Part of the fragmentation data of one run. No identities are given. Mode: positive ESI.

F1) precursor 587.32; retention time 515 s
msms = [
    (226.95, 391),
    (347.42, 235),
    (365.15, 199),
    (396.37, 283),
    (410.53, 193),
    (419.32, 307),
    (483.35, 241),
    (553.36, 313),
    (558.91, 193),
    (587.32, 999)
]

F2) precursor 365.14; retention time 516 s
msms = [
    (76.94, 148),
    (131.52, 104),
    (167.98, 181),
    (226.95, 215),
    (266.47, 198),
    (281.53, 131),
    (321.86, 134),
    (347.32, 158),
    (363.26, 111),
    (365.13, 999)
]

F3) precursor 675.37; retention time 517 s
msms = [
    (95.28, 116),
    (239.08, 193),
    (258.49, 112),
    (348.25, 149),
    (405.92, 102),
    (440.84, 102),
    (631.33, 102),
    (675.26, 116),
    (675.36, 999),
    (675.46, 200)
]

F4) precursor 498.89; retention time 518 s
msms = [
    (158.96, 372),
    (226.95, 999),
    (295.95, 474),
    (362.93, 773),
    (365.15, 335),
    (400.54, 350),
    (453.30, 357),
    (455.18, 335),
    (495.97, 416),
    (496.33, 350)
]

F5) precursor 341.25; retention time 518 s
msms = [
    (139.75, 74),
    (216.85, 111),
    (227.08, 67),
    (272.79, 74),
    (311.73, 74),
    (333.77, 34),
    (338.35, 82),
    (339.26, 88),
    (339.35, 72),
    (341.27, 999)
]

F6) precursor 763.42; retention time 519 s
msms = [
    (226.95, 266),
    (243.95, 244),
    (252.89, 342),
    (294.95, 348),
    (639.45, 223),
    (643.48, 250),
    (645.49, 255),
    (693.49, 239),
    (763.43, 999),
    (763.49, 342)
]

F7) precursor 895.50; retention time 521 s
msms = [
    (84.49, 266),
    (200.95, 238),
    (411.34, 200),
    (430.91, 205),
    (775.55, 552),
    (776.56, 590),
    (794.57, 200),
    (837.90, 205),
    (838.83, 243),
    (895.50, 999)
]

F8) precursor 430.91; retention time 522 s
msms = [
    (88.34, 127),
    (90.98, 116),
    (226.82, 113),
    (226.95, 999),
    (227.01, 167),
    (227.96, 121),
    (362.92, 191),
    (413.19, 105),
    (429.26, 129),
    (429.32, 469)
]

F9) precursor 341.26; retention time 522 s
msms = [
    (156.59, 61),
    (168.22, 79),
    (269.28, 88),
    (310.78, 61),
    (323.46, 85),
    (338.34, 74),
    (339.26, 71),
    (341.27, 999),
    (341.33, 76),
    (341.40, 101)
]

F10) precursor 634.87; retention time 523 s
msms = [
    (83.17, 221),
    (216.51, 300),
    (226.95, 910),
    (343.84, 247),
    (354.34, 337),
    (362.93, 363),
    (430.91, 999),
    (431.92, 221),
    (498.88, 231),
    (632.14, 226)
]

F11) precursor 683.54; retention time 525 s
msms = [
    (92.39, 268),
    (226.96, 224),
    (227.95, 219),
    (362.93, 259),
    (416.87, 249),
    (481.31, 234),
    (619.57, 204),
    (650.40, 253),
    (660.92, 219),
    (683.53, 999)
]

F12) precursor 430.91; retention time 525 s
msms = [
    (129.37, 122),
    (154.43, 105),
    (158.97, 110),
    (226.95, 999),
    (294.93, 108),
    (328.56, 127),
    (343.60, 136),
    (362.93, 139),
    (383.85, 136),
    (429.32, 190)
]

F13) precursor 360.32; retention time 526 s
msms = [
    (158.96, 195),
    (194.73, 110),
    (203.40, 115),
    (226.95, 144),
    (228.86, 132),
    (236.59, 137),
    (249.04, 107),
    (291.20, 110),
    (334.63, 110),
    (360.32, 999)
]

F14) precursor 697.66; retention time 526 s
msms = [
    (87.69, 103),
    (168.18, 138),
    (173.57, 113),
    (311.29, 103),
    (360.32, 999),
    (361.33, 148),
    (365.14, 120),
    (430.92, 190),
    (617.45, 103),
    (697.50, 145)
]

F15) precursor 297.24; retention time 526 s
msms = [
    (106.79, 89),
    (158.96, 195),
    (176.54, 101),
    (189.65, 82),
    (224.52, 108),
    (226.95, 77),
    (282.14, 94),
    (287.70, 84),
    (292.54, 103),
    (297.24, 999)
]

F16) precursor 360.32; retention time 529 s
msms = [
    (163.53, 139),
    (171.73, 129),
    (192.76, 152),
    (203.82, 129),
    (226.73, 155),
    (226.95, 412),
    (283.24, 178),
    (299.21, 135),
    (360.16, 168),
    (360.32, 999)
]

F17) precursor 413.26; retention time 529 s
msms = [
    (186.65, 154),
    (191.40, 154),
    (207.34, 175),
    (314.07, 126),
    (315.88, 219),
    (326.91, 134),
    (411.24, 154),
    (411.30, 211),
    (413.27, 467),
    (413.32, 999)
]

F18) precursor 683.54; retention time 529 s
msms = [
    (123.18, 202),
    (166.03, 207),
    (226.95, 197),
    (297.23, 340),
    (405.94, 207),
    (577.32, 202),
    (592.86, 236),
    (614.30, 197),
    (658.13, 231),
    (683.54, 999)
]

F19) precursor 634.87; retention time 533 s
msms = [
    (158.96, 143),
    (226.95, 697),
    (297.24, 999),
    (298.24, 253),
    (362.92, 216),
    (365.12, 181),
    (430.91, 302),
    (498.91, 554),
    (566.88, 422),
    (634.87, 197)
]

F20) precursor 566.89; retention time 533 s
msms = [
    (122.71, 306),
    (226.95, 754),
    (231.11, 331),
    (314.20, 337),
    (362.92, 772),
    (430.91, 999),
    (431.91, 282),
    (498.89, 490),
    (542.64, 294),
    (542.97, 294)
]

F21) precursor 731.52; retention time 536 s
msms = [
    (226.95, 745),
    (320.86, 602),
    (341.05, 444),
    (433.27, 396),
    (629.86, 396),
    (713.12, 389),
    (728.53, 500),
    (728.83, 396),
    (729.80, 428),
    (731.53, 999)
]

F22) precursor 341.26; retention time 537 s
msms = [
    (192.34, 77),
    (230.89, 75),
    (306.20, 88),
    (306.57, 77),
    (339.12, 111),
    (339.25, 160),
    (339.34, 86),
    (341.09, 94),
    (341.26, 999),
    (341.35, 96)
]

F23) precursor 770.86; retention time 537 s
msms = [
    (158.96, 738),
    (203.56, 295),
    (226.95, 490),
    (352.46, 268),
    (430.92, 999),
    (498.91, 456),
    (566.89, 603),
    (748.00, 275),
    (768.02, 349),
    (768.96, 288)
]

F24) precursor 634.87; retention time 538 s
msms = [
    (158.96, 513),
    (226.95, 633),
    (294.93, 280),
    (298.27, 280),
    (307.12, 333),
    (355.20, 273),
    (361.63, 273),
    (362.92, 426),
    (430.91, 999),
    (632.46, 266)
]

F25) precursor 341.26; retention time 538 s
msms = [
    (228.38, 128),
    (236.42, 144),
    (284.28, 114),
    (311.72, 117),
    (338.10, 98),
    (338.95, 130),
    (339.20, 100),
    (339.26, 106),
    (339.34, 100),
    (341.27, 999)
]

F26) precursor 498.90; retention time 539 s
msms = [
    (158.96, 222),
    (164.90, 110),
    (226.95, 999),
    (227.95, 186),
    (228.96, 130),
    (294.94, 181),
    (362.92, 265),
    (365.79, 120),
    (464.27, 125),
    (496.83, 117)
]

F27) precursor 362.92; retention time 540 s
msms = [
    (84.97, 265),
    (117.09, 270),
    (158.96, 540),
    (226.95, 999),
    (228.87, 224),
    (228.96, 372),
    (261.03, 270),
    (316.13, 235),
    (360.31, 352),
    (361.31, 229)
]

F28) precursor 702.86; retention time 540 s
msms = [
    (158.97, 238),
    (226.95, 739),
    (294.94, 383),
    (362.92, 718),
    (430.91, 999),
    (431.91, 277),
    (498.88, 330),
    (498.91, 290),
    (566.94, 264),
    (702.68, 246)
]

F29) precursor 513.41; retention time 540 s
msms = [
    (107.96, 180),
    (141.77, 176),
    (158.96, 180),
    (236.12, 209),
    (256.97, 192),
    (294.95, 180),
    (378.90, 184),
    (446.82, 188),
    (510.46, 303),
    (513.41, 999)
]

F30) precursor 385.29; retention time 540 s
msms = [
    (134.21, 235),
    (199.45, 243),
    (207.96, 70),
    (288.85, 139),
    (300.07, 287),
    (357.20, 330),
    (362.49, 356),
    (380.54, 243),
    (383.27, 321),
    (385.29, 999)
]

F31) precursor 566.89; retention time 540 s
msms = [
    (158.96, 561),
    (209.87, 155),
    (226.95, 360),
    (362.92, 357),
    (430.91, 999),
    (431.91, 195),
    (432.90, 146),
    (498.90, 251),
    (565.28, 149),
    (566.90, 217)
]

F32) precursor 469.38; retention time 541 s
msms = [
    (232.93, 309),
    (251.16, 348),
    (321.29, 245),
    (338.53, 271),
    (362.93, 213),
    (372.22, 206),
    (404.92, 258),
    (462.26, 322),
    (467.80, 290),
    (469.38, 999)
]

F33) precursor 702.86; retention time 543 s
msms = [
    (158.96, 367),
    (188.99, 236),
    (226.95, 386),
    (229.95, 227),
    (362.93, 652),
    (430.91, 999),
    (431.92, 236),
    (564.43, 251),
    (566.88, 294),
    (699.63, 246)
]

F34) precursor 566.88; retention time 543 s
msms = [
    (92.54, 424),
    (130.98, 352),
    (226.95, 791),
    (228.96, 345),
    (294.94, 604),
    (295.94, 374),
    (305.35, 331),
    (362.92, 999),
    (363.93, 352),
    (430.92, 560)
]

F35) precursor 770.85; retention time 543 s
msms = [
    (226.95, 999),
    (362.93, 268),
    (430.91, 357),
    (431.91, 223),
    (498.91, 374),
    (566.88, 500),
    (632.74, 227),
    (634.88, 763),
    (702.86, 260),
    (770.86, 605)
]

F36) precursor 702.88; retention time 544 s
msms = [
    (158.96, 202),
    (226.95, 999),
    (362.92, 269),
    (365.13, 278),
    (430.92, 272),
    (498.90, 262),
    (566.89, 304),
    (634.87, 185),
    (700.53, 188),
    (702.86, 230)
]

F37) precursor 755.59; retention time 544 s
msms = [
    (223.02, 184),
    (284.83, 232),
    (298.94, 204),
    (317.41, 179),
    (347.19, 184),
    (391.19, 453),
    (456.88, 175),
    (469.93, 196),
    (729.87, 184),
    (755.60, 999)
]

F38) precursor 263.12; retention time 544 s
msms = [
    (114.90, 167),
    (152.02, 172),
    (188.01, 128),
    (207.82, 128),
    (216.12, 163),
    (261.02, 150),
    (261.11, 150),
    (261.18, 189),
    (263.13, 999),
    (263.18, 119)
]

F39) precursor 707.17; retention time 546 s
msms = [
    (226.95, 376),
    (325.26, 352),
    (331.18, 368),
    (432.92, 519),
    (527.50, 352),
    (701.42, 424),
    (705.53, 392),
    (707.16, 999),
    (707.49, 352),
    (707.53, 424)
]

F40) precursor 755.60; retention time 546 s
msms = [
    (226.95, 356),
    (296.90, 349),
    (330.25, 403),
    (365.14, 333),
    (391.19, 999),
    (392.19, 387),
    (430.92, 318),
    (444.89, 380),
    (498.93, 387),
    (755.60, 728)
]

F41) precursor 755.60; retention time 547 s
msms = [
    (226.95, 545),
    (255.74, 337),
    (269.95, 357),
    (391.20, 539),
    (392.19, 474),
    (566.88, 376),
    (748.63, 454),
    (753.62, 428),
    (753.77, 337),
    (755.60, 999)
]

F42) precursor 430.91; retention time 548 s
msms = [
    (90.98, 105),
    (120.97, 85),
    (158.96, 137),
    (226.90, 85),
    (226.95, 999),
    (227.95, 117),
    (294.95, 197),
    (369.21, 93),
    (429.23, 127),
    (429.31, 256)
]

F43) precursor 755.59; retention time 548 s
msms = [
    (181.79, 232),
    (185.90, 217),
    (226.94, 202),
    (298.91, 207),
    (391.07, 308),
    (391.18, 227),
    (702.86, 217),
    (711.39, 278),
    (713.52, 217),
    (755.61, 999)
]

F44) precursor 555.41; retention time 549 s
msms = [
    (223.18, 317),
    (231.92, 310),
    (269.72, 255),
    (298.24, 269),
    (311.29, 303),
    (325.27, 262),
    (405.88, 241),
    (430.92, 241),
    (488.87, 234),
    (555.42, 999)
]

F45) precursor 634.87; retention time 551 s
msms = [
    (90.97, 226),
    (158.96, 416),
    (216.48, 208),
    (226.95, 664),
    (227.20, 190),
    (362.93, 999),
    (363.95, 240),
    (430.80, 226),
    (430.92, 940),
    (498.64, 190)
]

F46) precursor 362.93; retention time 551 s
msms = [
    (78.82, 141),
    (99.95, 118),
    (130.15, 131),
    (145.73, 113),
    (158.96, 493),
    (196.20, 113),
    (207.09, 111),
    (226.61, 111),
    (226.95, 999),
    (360.33, 186)
]

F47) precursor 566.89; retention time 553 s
msms = [
    (140.74, 252),
    (158.96, 258),
    (226.73, 290),
    (226.95, 999),
    (294.94, 687),
    (297.24, 231),
    (360.90, 247),
    (362.93, 951),
    (409.80, 274),
    (430.91, 650)
]

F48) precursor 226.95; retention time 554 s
msms = [
    (90.98, 315),
    (99.25, 221),
    (108.29, 247),
    (109.86, 163),
    (116.98, 205),
    (117.97, 258),
    (158.96, 999),
    (183.07, 358),
    (210.11, 184),
    (225.11, 205)
]

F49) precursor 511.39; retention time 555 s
msms = [
    (159.14, 163),
    (236.26, 131),
    (297.26, 114),
    (306.90, 163),
    (336.80, 126),
    (441.29, 128),
    (509.21, 134),
    (511.30, 163),
    (511.40, 999),
    (511.51, 131)
]

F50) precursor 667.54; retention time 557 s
msms = [
    (226.95, 619),
    (303.14, 908),
    (311.29, 405),
    (356.21, 429),
    (362.92, 999),
    (444.87, 471),
    (566.92, 487),
    (665.95, 462),
    (667.43, 446),
    (667.55, 726)
]

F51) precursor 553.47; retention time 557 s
msms = [
    (226.94, 327),
    (284.91, 362),
    (419.29, 327),
    (453.96, 370),
    (454.50, 344),
    (521.37, 327),
    (527.79, 500),
    (539.40, 362),
    (551.70, 448),
    (553.48, 999)
]

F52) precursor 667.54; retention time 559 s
msms = [
    (84.75, 182),
    (173.16, 261),
    (226.95, 324),
    (303.14, 422),
    (304.13, 182),
    (381.04, 182),
    (430.92, 245),
    (498.88, 205),
    (665.55, 182),
    (667.54, 999)
]

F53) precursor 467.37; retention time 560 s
msms = [
    (84.06, 196),
    (226.95, 205),
    (264.93, 161),
    (294.93, 183),
    (300.49, 227),
    (465.43, 165),
    (467.07, 187),
    (467.27, 152),
    (467.32, 178),
    (467.37, 999)
]

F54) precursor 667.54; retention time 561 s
msms = [
    (139.92, 298),
    (226.95, 689),
    (230.94, 286),
    (263.04, 269),
    (303.13, 286),
    (304.14, 327),
    (309.84, 315),
    (566.90, 310),
    (665.66, 315),
    (667.55, 999)
]

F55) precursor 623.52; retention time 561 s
msms = [
    (158.96, 349),
    (226.94, 374),
    (259.11, 593),
    (311.30, 398),
    (363.91, 325),
    (400.24, 357),
    (476.89, 357),
    (552.17, 390),
    (621.42, 366),
    (623.52, 999)
]

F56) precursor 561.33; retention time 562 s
msms = [
    (157.09, 123),
    (350.23, 139),
    (354.90, 142),
    (439.08, 136),
    (492.17, 128),
    (493.35, 999),
    (494.28, 131),
    (494.35, 388),
    (525.32, 177),
    (559.36, 126)
]

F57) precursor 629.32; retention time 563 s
msms = [
    (280.50, 99),
    (327.26, 173),
    (349.24, 107),
    (350.27, 107),
    (369.84, 101),
    (430.92, 99),
    (493.35, 999),
    (494.35, 288),
    (494.40, 108),
    (495.35, 125)
]

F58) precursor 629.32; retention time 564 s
msms = [
    (148.35, 142),
    (157.96, 107),
    (158.96, 107),
    (367.55, 117),
    (491.64, 109),
    (492.43, 142),
    (493.35, 999),
    (494.35, 420),
    (495.35, 180),
    (629.34, 142)
]

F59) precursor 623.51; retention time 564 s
msms = [
    (84.28, 267),
    (221.33, 147),
    (259.12, 349),
    (317.92, 170),
    (494.35, 166),
    (605.10, 182),
    (621.01, 186),
    (623.16, 190),
    (623.52, 999),
    (623.63, 155)
]

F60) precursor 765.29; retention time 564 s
msms = [
    (108.04, 206),
    (185.77, 223),
    (226.95, 999),
    (252.87, 352),
    (294.94, 253),
    (297.24, 592),
    (430.91, 266),
    (493.34, 270),
    (498.90, 219),
    (646.83, 219)
]

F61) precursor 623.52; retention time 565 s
msms = [
    (226.96, 189),
    (259.11, 257),
    (261.12, 128),
    (262.14, 157),
    (362.93, 146),
    (494.35, 139),
    (537.26, 189),
    (559.29, 136),
    (621.31, 150),
    (623.52, 999)
]

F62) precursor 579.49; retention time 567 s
msms = [
    (184.88, 185),
    (226.95, 190),
    (242.92, 190),
    (264.54, 245),
    (308.89, 208),
    (341.29, 222),
    (363.43, 194),
    (562.52, 185),
    (579.29, 199),
    (579.49, 999)
]

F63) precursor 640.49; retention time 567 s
msms = [
    (294.93, 298),
    (297.25, 404),
    (352.82, 291),
    (407.98, 305),
    (419.16, 333),
    (438.23, 390),
    (493.40, 340),
    (515.85, 312),
    (600.49, 305),
    (640.50, 999)
]

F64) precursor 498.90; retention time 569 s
msms = [
    (158.97, 146),
    (179.70, 112),
    (226.52, 102),
    (226.95, 999),
    (230.96, 93),
    (362.92, 230),
    (363.94, 91),
    (428.23, 109),
    (497.25, 102),
    (497.37, 88)
]

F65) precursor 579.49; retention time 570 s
msms = [
    (130.15, 143),
    (215.08, 111),
    (430.93, 128),
    (447.91, 121),
    (490.48, 138),
    (534.12, 141),
    (577.33, 104),
    (577.88, 104),
    (579.16, 116),
    (579.49, 999)
]

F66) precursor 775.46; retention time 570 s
msms = [
    (421.91, 208),
    (474.24, 153),
    (500.90, 153),
    (639.49, 999),
    (640.50, 211),
    (641.51, 153),
    (642.55, 184),
    (766.66, 167),
    (771.63, 191),
    (773.33, 188)
]

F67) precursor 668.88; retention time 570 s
msms = [
    (158.96, 435),
    (226.95, 860),
    (283.26, 444),
    (430.92, 832),
    (627.16, 444),
    (647.27, 426),
    (648.41, 426),
    (665.52, 749),
    (668.56, 999),
    (668.64, 435)
]

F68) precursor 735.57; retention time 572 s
msms = [
    (152.99, 150),
    (158.96, 195),
    (308.28, 178),
    (309.27, 147),
    (362.92, 168),
    (430.92, 137),
    (455.33, 150),
    (566.93, 144),
    (722.32, 147),
    (735.58, 999)
]

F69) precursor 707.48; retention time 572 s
msms = [
    (226.95, 165),
    (306.93, 207),
    (430.89, 155),
    (639.49, 999),
    (640.50, 556),
    (641.14, 252),
    (641.49, 220),
    (661.48, 171),
    (700.79, 191),
    (705.49, 178)
]

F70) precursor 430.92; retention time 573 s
msms = [
    (151.56, 92),
    (158.97, 99),
    (191.89, 131),
    (217.21, 94),
    (226.61, 101),
    (226.95, 999),
    (227.95, 145),
    (362.93, 120),
    (429.33, 129),
    (430.90, 87)
]

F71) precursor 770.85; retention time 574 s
msms = [
    (158.96, 457),
    (181.12, 331),
    (226.96, 602),
    (362.93, 813),
    (427.66, 337),
    (430.91, 999),
    (498.90, 909),
    (566.90, 879),
    (634.89, 488),
    (639.50, 391)
]

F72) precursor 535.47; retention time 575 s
msms = [
    (76.75, 92),
    (226.95, 129),
    (296.37, 72),
    (362.92, 73),
    (366.91, 68),
    (430.92, 76),
    (499.36, 70),
    (513.31, 83),
    (533.34, 69),
    (535.47, 999)
]

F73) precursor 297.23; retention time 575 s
msms = [
    (81.96, 90),
    (133.10, 101),
    (159.96, 66),
    (160.96, 78),
    (207.66, 88),
    (226.95, 66),
    (268.97, 72),
    (273.15, 82),
    (295.16, 84),
    (297.24, 999)
]

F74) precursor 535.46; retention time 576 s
msms = [
    (104.56, 82),
    (115.06, 87),
    (287.18, 91),
    (326.96, 107),
    (422.21, 115),
    (465.22, 109),
    (504.29, 102),
    (513.28, 93),
    (535.40, 226),
    (535.47, 999)
]

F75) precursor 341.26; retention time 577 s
msms = [
    (112.12, 84),
    (137.14, 122),
    (139.06, 84),
    (171.13, 84),
    (196.11, 94),
    (219.82, 84),
    (223.22, 92),
    (261.04, 80),
    (301.26, 116),
    (341.26, 999)
]

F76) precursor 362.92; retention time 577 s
msms = [
    (89.36, 254),
    (125.90, 260),
    (157.75, 323),
    (158.97, 578),
    (184.87, 271),
    (197.63, 225),
    (205.13, 225),
    (226.95, 999),
    (319.11, 208),
    (360.31, 208)
]

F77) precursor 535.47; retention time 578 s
msms = [
    (158.96, 195),
    (237.50, 181),
    (263.13, 224),
    (279.84, 200),
    (356.84, 224),
    (430.92, 224),
    (469.80, 266),
    (471.80, 247),
    (535.31, 266),
    (535.47, 999)
]

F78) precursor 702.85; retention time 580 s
msms = [
    (226.95, 999),
    (227.95, 174),
    (362.93, 172),
    (430.91, 303),
    (498.90, 109),
    (566.89, 380),
    (634.86, 279),
    (639.49, 717),
    (665.05, 121),
    (702.87, 307)
]

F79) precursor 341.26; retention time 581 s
msms = [
    (132.99, 169),
    (227.42, 156),
    (250.79, 165),
    (272.47, 140),
    (317.08, 165),
    (318.90, 180),
    (339.28, 173),
    (341.10, 140),
    (341.22, 201),
    (341.27, 999)
]

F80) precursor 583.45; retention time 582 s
msms = [
    (165.43, 251),
    (226.95, 291),
    (311.93, 285),
    (332.14, 280),
    (469.32, 211),
    (515.84, 291),
    (580.49, 508),
    (580.70, 251),
    (580.86, 291),
    (583.44, 999)
]

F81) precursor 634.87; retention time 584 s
msms = [
    (159.96, 165),
    (226.95, 582),
    (294.94, 235),
    (362.92, 999),
    (363.93, 161),
    (364.93, 242),
    (365.80, 138),
    (430.91, 787),
    (498.89, 225),
    (499.93, 138)
]

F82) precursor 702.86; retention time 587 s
msms = [
    (158.96, 310),
    (226.95, 999),
    (362.93, 211),
    (430.91, 245),
    (431.92, 152),
    (498.90, 179),
    (498.91, 195),
    (566.89, 353),
    (634.88, 165),
    (702.86, 279)
]

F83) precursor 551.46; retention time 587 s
msms = [
    (94.55, 143),
    (226.96, 210),
    (277.18, 134),
    (298.35, 255),
    (337.10, 137),
    (430.93, 134),
    (450.70, 169),
    (498.90, 121),
    (551.46, 999),
    (551.64, 130)
]

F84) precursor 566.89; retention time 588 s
msms = [
    (157.93, 127),
    (158.96, 319),
    (161.76, 148),
    (226.95, 727),
    (430.91, 999),
    (431.92, 192),
    (456.84, 124),
    (498.89, 280),
    (498.96, 124),
    (566.89, 253)
]

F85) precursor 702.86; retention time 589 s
msms = [
    (158.97, 340),
    (226.95, 653),
    (271.93, 232),
    (362.93, 622),
    (363.94, 293),
    (367.22, 178),
    (430.91, 999),
    (431.92, 212),
    (498.90, 541),
    (566.89, 242)
]

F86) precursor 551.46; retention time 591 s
msms = [
    (158.96, 48),
    (226.95, 69),
    (298.35, 62),
    (361.55, 49),
    (362.93, 46),
    (364.92, 49),
    (439.35, 56),
    (527.65, 50),
    (548.86, 48),
    (551.47, 999)
]

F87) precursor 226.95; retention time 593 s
msms = [
    (90.98, 242),
    (91.33, 98),
    (101.42, 98),
    (139.29, 128),
    (142.99, 125),
    (143.95, 114),
    (145.95, 122),
    (158.97, 999),
    (226.95, 171),
    (227.14, 112)
]

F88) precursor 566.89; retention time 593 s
msms = [
    (105.68, 171),
    (145.15, 149),
    (212.75, 152),
    (226.95, 983),
    (265.28, 171),
    (294.94, 336),
    (318.87, 159),
    (362.93, 999),
    (430.91, 993),
    (498.90, 227)
]

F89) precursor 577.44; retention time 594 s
msms = [
    (226.94, 213),
    (227.96, 116),
    (337.11, 113),
    (376.90, 105),
    (393.98, 136),
    (405.28, 111),
    (538.53, 113),
    (559.41, 125),
    (577.44, 999),
    (577.84, 152)
]

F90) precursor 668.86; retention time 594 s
msms = [
    (158.96, 379),
    (187.76, 201),
    (217.99, 214),
    (226.95, 999),
    (430.92, 467),
    (499.91, 222),
    (566.89, 443),
    (570.84, 205),
    (634.87, 342),
    (668.50, 210)
]

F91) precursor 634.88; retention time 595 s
msms = [
    (158.96, 457),
    (226.95, 906),
    (294.95, 185),
    (362.92, 999),
    (364.93, 139),
    (429.90, 139),
    (430.91, 637),
    (566.89, 283),
    (633.35, 133),
    (634.89, 142)
]

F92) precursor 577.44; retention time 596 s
msms = [
    (226.95, 44),
    (309.60, 35),
    (339.13, 33),
    (405.29, 91),
    (430.92, 75),
    (479.70, 39),
    (560.20, 32),
    (566.89, 34),
    (577.45, 999),
    (577.71, 34)
]

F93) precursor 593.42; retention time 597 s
msms = [
    (279.11, 193),
    (304.62, 215),
    (319.90, 202),
    (511.94, 184),
    (522.38, 175),
    (523.39, 276),
    (572.01, 276),
    (591.26, 175),
    (591.42, 188),
    (593.41, 999)
]

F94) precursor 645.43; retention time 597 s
msms = [
    (137.82, 242),
    (184.89, 179),
    (271.07, 202),
    (391.45, 255),
    (415.31, 193),
    (572.31, 202),
    (577.44, 999),
    (578.44, 426),
    (578.50, 179),
    (645.35, 251)
]

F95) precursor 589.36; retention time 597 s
msms = [
    (202.93, 149),
    (320.88, 143),
    (389.39, 189),
    (430.91, 166),
    (521.38, 999),
    (521.44, 146),
    (522.39, 193),
    (523.41, 149),
    (586.69, 153),
    (589.38, 219)
]

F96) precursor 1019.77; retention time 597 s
msms = [
    (226.95, 95),
    (348.95, 53),
    (355.28, 145),
    (430.93, 62),
    (446.60, 55),
    (521.38, 999),
    (521.45, 75),
    (522.38, 282),
    (523.39, 110),
    (1019.79, 53)
]

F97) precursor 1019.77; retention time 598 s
msms = [
    (127.11, 90),
    (226.95, 82),
    (327.25, 65),
    (350.23, 48),
    (355.28, 129),
    (377.26, 56),
    (423.62, 51),
    (521.38, 999),
    (522.38, 300),
    (523.39, 84)
]

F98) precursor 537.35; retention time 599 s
msms = [
    (132.99, 266),
    (158.96, 287),
    (226.94, 197),
    (368.90, 197),
    (424.90, 175),
    (485.70, 213),
    (513.29, 276),
    (528.84, 213),
    (537.35, 999),
    (537.49, 191)
]

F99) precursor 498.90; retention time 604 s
msms = [
    (162.31, 216),
    (184.89, 216),
    (226.95, 999),
    (228.95, 257),
    (294.93, 199),
    (350.90, 205),
    (362.93, 228),
    (410.83, 199),
    (430.92, 310),
    (497.32, 257)
]

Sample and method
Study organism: Homo sapiens
Mass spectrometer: maXis
Data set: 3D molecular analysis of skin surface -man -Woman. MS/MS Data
